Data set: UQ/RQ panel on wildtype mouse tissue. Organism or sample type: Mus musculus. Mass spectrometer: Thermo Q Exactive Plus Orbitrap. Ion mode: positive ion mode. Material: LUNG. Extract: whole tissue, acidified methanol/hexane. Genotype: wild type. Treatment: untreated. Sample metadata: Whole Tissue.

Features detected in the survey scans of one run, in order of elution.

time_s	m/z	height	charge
299	621.544	3.7e4	1
300	952.691	5.4e4	-
300	743.416	5.3e4	-
300	723.467	4.4e4	-
300	825.676	3.8e4	-
300	783.573	3.6e4	-
300	970.735	3.3e4	-
300	853.586	3.2e4	-
300	684.388	3.1e4	-
300	662.452	3.1e4	-
300	700.410	3.1e4	-
300	642.593	3.1e4	-
300	636.417	2.9e4	-
300	971.757	2.9e4	-
300	738.499	2.9e4	-
300	609.354	2.8e4	-
300	860.735	2.7e4	-
300	618.421	2.6e4	-
300	996.678	2.5e4	-
300	874.779	2.4e4	-
300	810.542	2.3e4	-
301	813.610	5.7e4	-
301	899.689	5.7e4	-
301	945.732	4.7e4	-
301	798.662	4.5e4	-
301	774.561	4.0e4	-
301	959.713	3.8e4	-
301	994.668	2.9e4	-
301	963.740	2.9e4	-
301	780.576	2.9e4	-
301	792.683	2.7e4	-
301	904.790	2.7e4	-
301	754.590	2.7e4	-
301	616.466	2.7e4	-
301	852.741	2.3e4	-
301	652.639	5.0e4	1
301	750.533	4.5e4	-
301	859.709	4.2e4	-
301	742.525	4.1e4	-
301	674.635	3.8e4	-
301	788.609	3.6e4	-
301	740.524	3.2e4	-
301	970.720	2.8e4	-
301	769.586	2.5e4	-
301	743.554	2.4e4	-
302	727.410	5.3e4	-
302	741.530	4.6e4	-
302	827.589	3.8e4	-
302	969.684	3.5e4	-
302	954.738	3.4e4	-
302	849.592	3.1e4	-
302	789.526	3.1e4	-
302	743.542	3.0e4	-
302	740.514	2.4e4	-
302	808.551	2.3e4	-
303	600.475	2.9e4	-
303	796.636	4.8e4	-
303	785.582	4.3e4	-
303	648.456	3.4e4	-
303	790.540	3.0e4	-
303	804.601	3.0e4	-
303	960.712	2.6e4	-
303	700.395	2.4e4	-
303	784.613	2.4e4	-
304	749.528	3.9e4	-
304	756.554	3.5e4	-
304	661.451	3.1e4	-
304	705.491	2.8e4	-
304	672.519	2.7e4	-
304	975.715	2.4e4	-
304	644.602	4.2e4	1
304	640.342	3.7e4	-
305	810.566	2.4e4	-
306	755.565	4.2e4	-
306	713.563	3.8e4	1
306	688.521	2.9e4	-
306	799.569	6.2e4	-
306	729.532	6.1e4	-
306	916.697	5.6e4	-
306	856.651	4.7e4	-
306	723.462	4.3e4	-
306	637.396	4.2e4	-
306	797.554	4.1e4	-
306	648.472	3.7e4	-
306	809.534	3.5e4	-
306	961.711	3.5e4	1
306	903.708	3.3e4	-
306	737.470	3.2e4	-
306	830.642	3.0e4	-
306	708.616	3.0e4	-
306	812.656	2.8e4	-
306	836.733	2.7e4	-
306	600.347	2.5e4	-
306	974.740	2.5e4	-
306	719.470	2.4e4	-
306	735.470	2.4e4	-
308	821.588	3.2e4	-
308	968.638	4.4e4	-
308	661.439	3.1e4	-
308	650.432	2.8e4	-
308	834.734	2.5e4	-
308	666.455	2.4e4	-
308	823.551	2.4e4	-
308	676.480	2.4e4	-
309	651.648	3.8e4	-
309	970.742	3.0e4	-
309	853.726	4.3e4	1
309	859.681	3.7e4	-
309	633.437	2.4e4	-
310	839.679	5.7e4	-
310	703.535	4.4e4	-
310	824.681	4.3e4	-
310	963.722	3.1e4	-
310	691.484	3.0e4	-
310	965.657	2.9e4	-
310	849.582	2.9e4	-
311	855.637	6.1e4	-
311	952.679	5.6e4	-
311	673.486	5.4e4	1
311	945.729	5.1e4	-
311	796.560	4.9e4	-
311	916.711	4.8e4	-
311	671.463	4.6e4	-
311	675.501	4.5e4	-
311	813.620	4.4e4	-
311	968.670	4.2e4	-
311	602.601	4.1e4	-
311	872.754	4.1e4	-
311	800.562	4.0e4	-
311	809.547	3.8e4	-
311	734.565	3.8e4	1
311	971.741	3.7e4	-
311	957.708	3.6e4	-
311	688.515	3.0e4	-
311	761.600	2.8e4	-
311	979.685	2.7e4	-
311	717.447	2.5e4	-
311	695.446	2.4e4	-
311	860.742	3.8e4	-
311	659.514	2.5e4	-
312	889.647	5.3e4	-
312	789.520	3.0e4	-
312	971.759	2.6e4	-
313	901.685	5.6e4	-
313	963.703	4.8e4	-
313	930.716	4.1e4	-
313	734.570	4.0e4	-
313	906.786	2.9e4	-
314	942.755	5.6e4	-
314	964.686	3.5e4	-
314	880.756	2.9e4	-
314	788.613	2.7e4	-
314	795.534	2.6e4	-
314	688.391	3.6e4	-
314	750.524	3.5e4	-
314	723.473	3.5e4	-
314	624.622	3.1e4	-
314	661.455	3.0e4	-
314	979.700	2.6e4	-
315	738.486	2.4e4	-
315	944.725	4.5e4	-
315	965.676	4.4e4	-
315	926.686	4.4e4	-
315	757.574	4.0e4	-
315	954.730	3.9e4	-
315	633.431	2.6e4	-
315	790.550	2.5e4	-
315	716.555	2.5e4	1
315	640.355	2.3e4	-
316	847.617	3.3e4	-
316	794.559	2.9e4	-
316	804.600	2.9e4	-
316	874.804	2.8e4	-
316	831.631	2.5e4	-
317	639.662	5.4e4	-
317	796.546	4.9e4	-
317	779.582	4.4e4	-
317	704.522	2.3e4	-
317	864.783	5.9e4	-
317	786.606	4.4e4	-
318	942.747	4.3e4	-
318	751.493	3.2e4	-
318	833.417	3.1e4	-
318	605.618	2.7e4	-
318	756.562	2.6e4	-
318	771.541	2.6e4	-
318	688.383	2.5e4	-
318	853.586	2.3e4	-
319	924.790	4.3e4	-
319	804.597	2.6e4	-
319	758.465	2.6e4	-
319	877.598	2.3e4	-
319	757.594	3.8e4	-
319	783.583	3.4e4	-
319	900.681	2.6e4	-
319	662.447	2.6e4	-
319	844.706	2.4e4	-
320	843.724	5.4e4	1
320	930.704	2.7e4	-
320	811.578	2.6e4	-
320	815.647	2.3e4	-
320	916.789	3.8e4	-
320	860.721	2.7e4	-
320	666.442	2.4e4	-
321	666.698	3.1e4	-
321	974.731	2.5e4	-
322	649.429	5.8e4	-
322	965.677	4.1e4	-
322	822.737	3.6e4	-
322	872.744	3.6e4	-
322	657.513	3.1e4	-
322	691.443	2.6e4	-
322	721.470	2.6e4	-
322	674.487	2.6e4	-
322	815.531	2.3e4	-
322	650.451	2.3e4	-
323	672.627	6.1e4	1
323	796.548	4.2e4	-
323	745.536	3.4e4	-
323	836.733	3.1e4	-
323	743.552	3.1e4	-
324	916.820	5.6e4	-
324	989.699	5.1e4	1
324	973.736	3.9e4	-
324	722.482	3.6e4	-
324	969.786	3.1e4	-
324	765.515	2.5e4	-
324	746.552	2.5e4	-
325	753.581	5.5e4	-
325	754.576	4.4e4	-
325	750.522	3.4e4	-
325	856.638	3.3e4	-
325	975.735	2.9e4	-
325	600.470	2.6e4	-
325	612.353	2.4e4	-
325	744.557	3.2e4	-
325	930.721	2.9e4	-
325	815.526	2.7e4	-
325	787.440	2.7e4	-
325	962.726	2.3e4	-
325	815.659	2.3e4	-
326	847.629	3.8e4	-
326	737.570	3.6e4	-
326	761.596	3.0e4	-
326	666.456	2.6e4	-
326	981.669	2.4e4	-
327	846.627	2.8e4	-
327	924.748	6.1e4	-
327	775.430	5.7e4	-
327	677.472	4.9e4	-
327	955.732	4.1e4	-
327	961.712	3.6e4	-
327	688.399	3.6e4	-
327	788.608	3.6e4	-
327	839.653	3.4e4	-
327	769.603	3.1e4	-
327	771.604	2.9e4	-
327	878.755	2.5e4	1
327	735.475	2.5e4	-
328	899.696	6.1e4	-
328	600.475	2.8e4	-
328	790.531	2.8e4	-
328	705.506	2.5e4	-
328	715.444	2.4e4	-
330	952.694	5.2e4	-
330	807.559	4.9e4	-
330	629.617	3.9e4	-
330	800.563	3.9e4	-
330	723.466	3.7e4	-
330	924.646	3.6e4	-
330	780.577	3.4e4	-
330	903.616	2.9e4	-
330	674.491	2.8e4	-
330	667.395	2.7e4	-
330	689.498	2.6e4	-
330	968.654	5.6e4	-
330	600.612	4.8e4	-
330	906.648	4.8e4	-
330	793.551	4.8e4	-
330	796.550	4.5e4	-
330	993.679	4.3e4	1
330	930.716	4.1e4	-
330	862.608	4.1e4	-
330	797.571	4.0e4	-
330	977.703	3.9e4	-
330	877.575	3.8e4	-
330	818.620	3.6e4	-
330	957.713	3.5e4	-
330	721.485	3.5e4	-
330	954.727	3.5e4	-
330	737.474	3.4e4	-
330	661.444	3.2e4	-
330	959.707	3.2e4	1
330	788.621	3.2e4	-
330	830.635	3.2e4	-
330	756.553	3.1e4	-
330	640.342	3.1e4	-
330	733.556	3.0e4	-
330	833.416	2.9e4	-
330	810.554	2.8e4	-
330	650.427	2.6e4	-
330	992.692	2.5e4	-
330	787.461	2.5e4	-
330	606.411	2.3e4	-
330	848.635	2.3e4	-
331	629.609	5.6e4	-
331	945.740	4.8e4	1
331	833.567	4.8e4	1
331	803.609	4.5e4	-
331	785.584	4.1e4	-
331	723.478	3.9e4	-
331	783.576	3.8e4	-
331	969.679	3.8e4	-
331	637.400	3.7e4	-
331	859.679	3.5e4	-
331	829.611	3.1e4	-
331	633.433	3.1e4	-
331	661.454	3.1e4	-
331	859.533	2.7e4	-
332	795.647	4.1e4	-
332	864.616	6.0e4	-
332	811.617	4.6e4	-
332	838.639	4.3e4	-
332	812.647	3.7e4	-
332	605.613	3.7e4	-
332	703.527	3.3e4	-
332	716.561	2.9e4	-
332	789.522	2.8e4	-
332	666.457	2.8e4	-
332	979.701	2.5e4	-
332	768.574	2.5e4	-
332	601.610	2.4e4	-
332	695.452	2.4e4	-
332	816.543	2.3e4	-
332	905.505	2.3e4	-
333	658.509	3.2e4	-
333	873.696	5.7e4	-
333	901.695	5.1e4	-
333	837.607	4.6e4	-
333	848.652	2.7e4	-
334	970.794	3.9e4	1
334	843.702	3.8e4	-
334	975.739	3.5e4	-
334	992.717	3.2e4	-
334	877.764	2.3e4	-
335	808.563	2.5e4	-
335	874.664	2.4e4	-
335	790.540	2.8e4	-
335	644.505	2.8e4	-
336	926.706	5.9e4	-
336	743.434	4.7e4	-
336	616.624	4.0e4	-
336	788.609	3.5e4	-
336	803.618	3.5e4	-
336	957.697	3.3e4	1
336	827.603	3.1e4	-
336	648.481	3.0e4	-
336	756.564	2.8e4	-
336	815.533	2.6e4	-
336	745.547	2.5e4	-
336	904.609	2.4e4	-
336	657.507	2.4e4	-
336	649.437	5.9e4	-
336	900.690	5.2e4	-
336	679.454	4.7e4	-
336	950.672	4.0e4	-
336	829.621	3.5e4	-
336	761.595	3.4e4	-
336	737.471	3.3e4	-
336	847.639	3.0e4	-
336	963.733	3.0e4	-
336	783.587	2.9e4	-
336	846.621	2.6e4	-
337	968.696	5.7e4	-
337	965.686	5.6e4	-
337	892.663	5.0e4	-
337	873.708	4.3e4	-
337	797.568	3.9e4	-
337	743.420	3.8e4	-
337	930.725	3.8e4	-
337	646.637	3.5e4	1
337	862.741	2.9e4	-
337	810.545	2.4e4	-
338	892.802	3.7e4	-
338	805.583	2.3e4	-
338	804.592	2.3e4	-
338	809.545	2.7e4	-
338	851.562	2.6e4	-
338	719.483	2.3e4	-
339	671.458	3.5e4	-
339	916.811	3.3e4	-
340	918.825	3.0e4	-
341	782.576	3.6e4	-
341	749.526	3.1e4	-
341	650.432	2.9e4	-
341	975.742	2.6e4	-
341	700.402	2.5e4	-
341	769.594	2.4e4	-
341	688.394	3.0e4	-
342	864.787	4.5e4	-
